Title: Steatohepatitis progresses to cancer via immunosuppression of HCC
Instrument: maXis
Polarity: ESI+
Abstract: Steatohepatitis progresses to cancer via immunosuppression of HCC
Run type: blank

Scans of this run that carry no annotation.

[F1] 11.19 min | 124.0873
123.047 <6>
123.089 <22>
124.039 <61>
124.087 <100>

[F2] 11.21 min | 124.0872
120.975 <3>
124.087 <100>

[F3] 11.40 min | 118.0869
101.057 <6>
118.086 <100>

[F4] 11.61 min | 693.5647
123.119 <2>
161.136 <2>
183.064 <1>
184.071 <11>
185.068 <1>
187.144 <1>
278.283 <2>
353.265 <6>
354.277 <2>
398.336 <1>
551.502 <16>
552.504 <9>
575.275 <2>
601.535 <2>
645.684 <2>
679.952 <2>
685.733 <1>
689.928 <1>
690.401 <2>
690.545 <6>
691.560 <2>
693.564 <100>

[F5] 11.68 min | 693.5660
115.040 <3>
184.072 <10>
296.004 <1>
302.174 <1>
327.286 <2>
363.285 <2>
363.330 <2>
437.326 <1>
521.331 <1>
551.509 <20>
551.653 <1>
552.508 <6>
553.520 <2>
601.483 <1>
601.514 <2>
690.443 <2>
690.482 <2>
690.539 <3>
691.476 <1>
691.551 <4>
691.631 <2>
693.566 <100>

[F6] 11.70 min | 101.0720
89.004 <12>
101.072 <100>

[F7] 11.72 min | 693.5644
115.038 <1>
135.123 <2>
136.883 <3>
184.074 <10>
186.077 <2>
252.076 <2>
285.241 <2>
313.271 <3>
332.284 <2>
353.278 <2>
466.418 <1>
530.620 <2>
549.564 <2>
551.500 <13>
552.501 <4>
580.317 <2>
602.499 <2>
690.468 <2>
690.554 <6>
691.502 <3>
691.580 <3>
693.563 <100>

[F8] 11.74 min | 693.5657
184.071 <4>
185.074 <4>
245.134 <1>
295.912 <2>
327.288 <1>
353.265 <2>
353.315 <1>
363.282 <2>
364.275 <1>
467.523 <2>
488.314 <2>
551.503 <9>
552.503 <4>
553.519 <2>
601.509 <2>
679.594 <2>
690.036 <2>
690.539 <4>
690.629 <1>
691.011 <2>
691.455 <2>
693.562 <100>

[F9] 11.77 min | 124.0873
78.037 <4>
124.087 <100>

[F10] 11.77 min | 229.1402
145.956 <7>
188.123 <14>
189.120 <10>
196.085 <7>
226.951 <12>
229.140 <100>

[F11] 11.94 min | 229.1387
119.977 <9>
142.993 <7>
149.075 <9>
170.073 <14>
172.082 <10>
189.109 <11>
211.127 <17>
229.141 <100>

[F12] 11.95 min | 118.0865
115.964 <3>
118.087 <100>

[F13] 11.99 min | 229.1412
101.963 <5>
117.058 <7>
124.076 <8>
148.068 <16>
149.088 <8>
169.973 <9>
181.978 <17>
184.097 <7>
184.883 <10>
186.977 <10>
188.127 <11>
229.143 <100>

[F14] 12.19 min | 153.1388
111.060 <11>
153.136 <100>

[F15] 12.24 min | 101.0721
98.010 <5>
101.072 <100>

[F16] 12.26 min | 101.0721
75.894 <4>
101.073 <100>

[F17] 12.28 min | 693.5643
86.098 <3>
161.143 <3>
184.073 <36>
185.029 <2>
185.077 <7>
218.973 <3>
222.886 <2>
251.091 <4>
287.813 <2>
342.243 <2>
353.273 <3>
379.283 <2>
429.379 <2>
551.511 <5>
552.519 <4>
689.418 <2>
689.566 <2>
690.501 <3>
690.543 <3>
691.448 <8>
691.572 <3>
693.566 <100>

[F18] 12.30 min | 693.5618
86.106 <3>
101.075 <2>
124.046 <2>
175.127 <3>
184.072 <71>
251.084 <4>
252.096 <3>
266.135 <3>
331.201 <3>
378.900 <3>
437.373 <2>
496.435 <4>
551.503 <8>
552.500 <5>
601.521 <4>
616.868 <2>
689.539 <3>
690.479 <9>
690.542 <6>
691.442 <6>
691.511 <3>
693.565 <100>

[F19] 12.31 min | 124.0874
78.039 <2>
124.087 <100>

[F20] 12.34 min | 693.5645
125.001 <2>
174.996 <3>
184.073 <32>
185.076 <5>
203.026 <3>
340.196 <3>
352.183 <2>
353.266 <4>
354.275 <4>
380.244 <2>
525.138 <2>
551.496 <13>
552.508 <5>
663.449 <4>
689.578 <3>
690.489 <9>
690.543 <3>
690.581 <6>
691.443 <6>
691.487 <4>
691.575 <5>
693.560 <100>

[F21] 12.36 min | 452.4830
190.089 <2>
200.195 <3>
205.015 <3>
218.044 <2>
225.036 <2>
228.231 <5>
240.256 <3>
250.241 <2>
284.290 <6>
312.321 <2>
330.681 <2>
354.249 <2>
354.284 <2>
355.377 <2>
369.372 <3>
396.207 <2>
405.313 <2>
406.013 <3>
448.229 <2>
450.259 <2>
450.345 <3>
452.482 <100>

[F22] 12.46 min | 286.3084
113.059 <5>
116.974 <4>
166.049 <6>
166.091 <5>
210.886 <13>
220.871 <4>
224.860 <5>
229.111 <6>
230.124 <6>
235.898 <6>
238.886 <8>
240.782 <10>
245.882 <5>
261.904 <3>
263.893 <11>
270.233 <9>
279.900 <14>
281.903 <5>
284.721 <4>
286.308 <100>

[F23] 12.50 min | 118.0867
75.055 <9>
118.087 <100>

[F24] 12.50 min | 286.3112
113.058 <8>
115.964 <10>
116.971 <9>
188.084 <7>
216.882 <6>
225.011 <6>
225.748 <5>
227.073 <8>
233.899 <20>
238.882 <7>
243.885 <8>
245.880 <7>
251.915 <12>
253.914 <7>
255.882 <9>
259.872 <6>
261.841 <6>
261.889 <6>
262.899 <6>
263.897 <8>
279.909 <13>
286.308 <100>

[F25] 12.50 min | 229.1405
116.109 <9>
133.077 <9>
158.966 <6>
163.965 <6>
184.841 <6>
186.980 <7>
229.142 <100>

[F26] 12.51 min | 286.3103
85.103 <71>
115.964 <42>
118.950 <55>
192.873 <36>
202.085 <44>
221.871 <29>
235.898 <40>
238.876 <31>
243.884 <76>
245.834 <36>
245.879 <56>
261.889 <100>
281.900 <27>

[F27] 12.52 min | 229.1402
119.976 <7>
154.988 <7>
161.108 <8>
188.085 <6>
192.128 <9>
202.159 <12>
212.121 <7>
229.139 <100>

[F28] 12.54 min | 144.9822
85.041 <24>
121.967 <100>
122.968 <7>
123.963 <16>
131.962 <5>
133.948 <5>
143.081 <12>
144.980 <79>

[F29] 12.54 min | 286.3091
85.103 <10>
124.086 <3>
215.888 <4>
222.864 <5>
230.860 <3>
233.897 <6>
235.902 <6>
240.227 <3>
242.852 <4>
243.882 <5>
245.866 <4>
254.913 <5>
261.897 <12>
263.882 <7>
264.886 <5>
265.885 <4>
269.298 <4>
271.094 <3>
279.907 <6>
281.894 <9>
284.296 <4>
286.310 <100>

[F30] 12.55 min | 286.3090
85.097 <7>
113.136 <7>
116.970 <3>
125.133 <6>
166.102 <8>
202.871 <6>
210.884 <7>
220.868 <5>
228.893 <5>
228.939 <4>
230.828 <7>
233.887 <9>
235.896 <4>
236.901 <6>
238.879 <6>
252.906 <4>
257.148 <5>
261.894 <14>
262.900 <4>
263.892 <4>
279.905 <6>
286.309 <100>

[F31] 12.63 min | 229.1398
119.978 <11>
142.990 <13>
148.086 <10>
149.070 <9>
182.894 <7>
184.884 <4>
187.116 <8>
187.988 <8>
229.137 <100>

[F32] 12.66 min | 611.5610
90.055 <9>
95.087 <6>
111.119 <6>
125.093 <7>
135.116 <5>
151.142 <5>
153.124 <5>
247.240 <24>
264.269 <9>
265.253 <31>
266.255 <11>
282.271 <9>
283.262 <47>
284.264 <6>
311.294 <100>
312.299 <20>
312.327 <6>
592.601 <5>
593.570 <6>
594.586 <10>
609.352 <7>
609.481 <18>

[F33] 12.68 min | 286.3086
113.132 <70>
116.975 <61>
155.177 <34>
192.877 <80>
220.847 <50>
227.126 <39>
228.893 <45>
233.894 <100>
235.887 <41>
235.923 <52>
242.853 <84>
243.857 <39>
243.889 <30>
245.877 <59>
249.898 <70>
261.889 <95>
262.905 <32>
262.946 <48>
263.884 <66>
279.902 <95>
281.905 <77>
283.898 <50>

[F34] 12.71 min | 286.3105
187.086 <8>
191.177 <7>
202.107 <7>
210.864 <8>
215.891 <5>
219.219 <10>
228.872 <8>
235.904 <7>
245.877 <23>
246.878 <8>
251.912 <8>
261.892 <13>
269.141 <12>
279.802 <7>
281.900 <10>
284.339 <8>
286.312 <100>

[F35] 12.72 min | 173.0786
128.045 <9>
128.146 <7>
130.066 <9>
173.080 <100>

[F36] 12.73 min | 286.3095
83.086 <6>
85.103 <7>
116.969 <9>
183.214 <6>
197.110 <5>
214.133 <6>
230.890 <5>
231.873 <6>
235.870 <8>
243.885 <6>
251.908 <11>
257.886 <7>
261.891 <18>
263.886 <15>
264.888 <7>
279.903 <13>
281.889 <8>
286.307 <100>

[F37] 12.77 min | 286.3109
116.978 <8>
118.970 <6>
192.863 <6>
213.144 <7>
213.872 <6>
216.123 <8>
217.885 <6>
235.897 <8>
241.876 <8>
245.879 <8>
253.906 <11>
258.887 <13>
261.890 <42>
263.850 <7>
263.886 <20>
269.326 <9>
279.907 <7>
286.311 <100>

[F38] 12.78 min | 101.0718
99.014 <7>
101.072 <100>

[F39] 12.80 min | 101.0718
89.004 <5>
101.072 <100>

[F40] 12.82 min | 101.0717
100.074 <12>
100.511 <5>
101.072 <100>

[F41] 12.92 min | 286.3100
125.091 <9>
137.106 <5>
202.099 <10>
210.879 <6>
214.883 <11>
225.113 <12>
233.090 <6>
235.892 <17>
243.891 <11>
244.114 <9>
246.124 <7>
251.914 <15>
261.892 <51>
263.887 <7>
269.915 <9>
279.879 <6>
279.904 <20>
280.900 <9>
281.912 <9>
286.310 <100>

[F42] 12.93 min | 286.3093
85.105 <8>
127.148 <7>
136.086 <6>
211.127 <8>
211.877 <7>
219.876 <7>
238.882 <15>
241.874 <7>
243.074 <5>
243.885 <21>
261.891 <29>
263.899 <11>
279.906 <11>
281.897 <12>
284.065 <7>
286.308 <100>

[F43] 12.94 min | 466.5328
241.024 <1>
242.279 <3>
256.262 <5>
292.294 <2>
293.135 <2>
309.844 <3>
324.365 <2>
383.102 <1>
386.368 <1>
408.421 <3>
415.238 <2>
427.212 <1>
463.427 <2>
464.239 <2>
464.315 <1>
464.456 <2>
464.548 <4>
464.677 <1>
464.828 <1>
466.534 <100>

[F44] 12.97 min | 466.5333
113.116 <3>
117.957 <4>
127.038 <3>
167.180 <3>
194.118 <2>
226.950 <2>
242.242 <3>
284.818 <2>
324.299 <2>
326.292 <3>
407.239 <1>
452.974 <2>
463.476 <3>
464.260 <2>
464.488 <9>
464.749 <2>
466.536 <100>

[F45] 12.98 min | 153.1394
135.086 <7>
153.139 <100>

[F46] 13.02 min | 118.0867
78.067 <7>
88.008 <11>
118.088 <100>

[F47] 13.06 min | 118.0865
115.965 <11>
118.086 <100>

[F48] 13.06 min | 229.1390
82.067 <5>
119.059 <10>
119.978 <15>
141.174 <6>
144.085 <4>
145.956 <8>
163.962 <7>
172.086 <4>
177.139 <5>
181.914 <8>
186.100 <6>
186.985 <7>
229.139 <100>

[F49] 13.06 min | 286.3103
133.976 <39>
153.125 <38>
192.869 <29>
205.877 <39>
230.873 <21>
235.870 <32>
238.879 <29>
243.890 <36>
245.146 <24>
245.878 <30>
253.893 <50>
260.158 <35>
261.871 <42>
261.893 <82>
262.893 <35>
264.901 <36>
265.890 <100>
279.912 <44>
284.207 <35>
284.285 <42>

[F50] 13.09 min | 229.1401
107.060 <13>
110.109 <8>
116.968 <8>
119.973 <9>
134.963 <6>
142.984 <7>
167.065 <6>
183.973 <8>
189.113 <7>
190.097 <9>
201.099 <7>
229.142 <100>

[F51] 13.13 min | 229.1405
119.975 <6>
145.955 <3>
148.078 <4>
149.072 <5>
150.072 <6>
163.969 <6>
172.067 <4>
172.093 <7>
184.888 <7>
186.982 <4>
190.098 <6>
210.101 <7>
211.126 <5>
229.139 <100>

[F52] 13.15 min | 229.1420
146.951 <8>
147.952 <7>
148.088 <8>
149.088 <7>
163.963 <11>
165.957 <6>
181.979 <7>
184.888 <7>
186.096 <5>
186.977 <6>
187.985 <5>
189.116 <7>
229.142 <100>

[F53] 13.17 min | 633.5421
139.144 <1>
147.115 <1>
248.164 <1>
321.235 <2>
323.054 <1>
323.256 <11>
324.260 <3>
333.188 <1>
333.274 <1>
352.316 <1>
430.093 <1>
446.023 <1>
541.459 <1>
585.532 <1>
618.099 <1>
618.582 <1>
629.513 <1>
630.530 <1>
630.627 <1>
631.333 <1>
631.529 <13>
633.543 <100>

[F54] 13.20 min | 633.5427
262.247 <1>
276.284 <1>
321.245 <1>
322.237 <1>
323.256 <7>
324.258 <3>
333.273 <1>
339.172 <1>
351.220 <1>
630.520 <1>
630.555 <1>
631.457 <1>
631.528 <12>
633.543 <100>

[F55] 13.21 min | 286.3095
95.088 <5>
116.977 <8>
158.955 <7>
230.890 <6>
231.867 <6>
232.850 <5>
238.857 <6>
245.881 <6>
247.908 <5>
253.079 <6>
261.896 <14>
263.871 <5>
279.901 <12>
281.900 <16>
286.312 <100>

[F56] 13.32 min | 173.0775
130.062 <8>
159.104 <17>
173.076 <100>

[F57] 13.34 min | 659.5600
113.063 <2>
137.097 <3>
177.093 <2>
204.182 <2>
223.129 <2>
247.244 <2>
261.164 <2>
326.281 <3>
330.189 <2>
331.257 <2>
342.257 <3>
351.022 <2>
401.269 <3>
460.296 <3>
476.282 <2>
576.246 <2>
595.519 <2>
615.014 <2>
655.525 <2>
656.529 <15>
657.541 <82>
659.551 <100>

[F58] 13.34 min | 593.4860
81.070 <3>
95.085 <4>
123.113 <3>
194.187 <3>
205.157 <4>
225.179 <4>
263.256 <3>
265.258 <4>
267.245 <3>
310.310 <13>
343.262 <3>
348.374 <4>
391.360 <3>
527.480 <5>
528.474 <3>
545.495 <3>
558.562 <3>
590.537 <4>
590.575 <5>
591.493 <8>
591.559 <4>
593.489 <100>

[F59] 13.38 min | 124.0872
122.068 <1>
124.087 <100>

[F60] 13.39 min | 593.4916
125.097 <1>
172.146 <2>
203.181 <2>
265.242 <1>
282.313 <2>
310.298 <1>
312.285 <2>
313.270 <1>
327.342 <2>
328.278 <2>
328.318 <2>
437.503 <1>
484.549 <1>
520.589 <2>
538.609 <2>
573.213 <1>
573.527 <2>
574.522 <2>
590.502 <4>
591.485 <2>
591.575 <1>
593.492 <100>

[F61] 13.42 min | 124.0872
84.070 <2>
124.087 <100>

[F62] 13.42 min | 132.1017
86.097 <83>
87.103 <5>
88.007 <26>
98.010 <6>
111.022 <8>
120.025 <8>
121.963 <7>
132.100 <100>

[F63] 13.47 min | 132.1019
86.098 <92>
121.953 <5>
132.103 <100>
